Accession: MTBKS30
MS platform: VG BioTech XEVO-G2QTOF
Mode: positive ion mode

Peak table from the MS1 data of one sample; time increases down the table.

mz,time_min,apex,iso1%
202.946,1.91,2.1e2,-
137.045,1.91,1.6e2,-
186.076,1.92,3.1e2,-
200.163,1.92,3.0e2,-
128.952,1.92,2.8e2,-
184.987,1.92,1.7e2,-
130.048,1.92,1.4e2,-
391.129,1.92,1.2e2,-
128.950,1.93,3.4e2,-
96.959,1.93,1.3e2,-
112.016,1.93,1.1e2,-
143.033,1.93,1.1e2,-
186.952,1.94,1.6e2,-
138.052,1.95,1.8e2,-
157.052,1.95,1.6e2,-
110.020,1.95,1.4e2,-
116.053,1.96,1.5e2,-
109.064,1.97,1.9e2,-
313.098,1.97,1.8e2,-
182.979,1.97,1.8e2,-
171.994,1.98,3.0e2,-
157.049,1.98,1.7e2,-
129.055,1.98,1.6e2,-
154.991,1.98,1.5e2,-
356.106,1.98,1.3e2,-
159.962,1.98,1.2e2,-
169.086,1.98,1.1e2,-
337.098,2.00,1.9e2,-
467.061,2.00,1.4e2,-
353.091,2.00,3.5e2,-
313.090,2.00,3.1e2,-
337.091,2.00,2.9e2,-
426.029,2.00,2.8e2,-
467.047,2.00,2.0e2,-
181.048,2.00,1.6e2,-
130.053,2.00,1.5e2,-
426.022,2.01,3.6e2,-
356.101,2.01,3.2e2,-
139.039,2.01,2.4e2,-
203.085,2.01,1.5e2,-
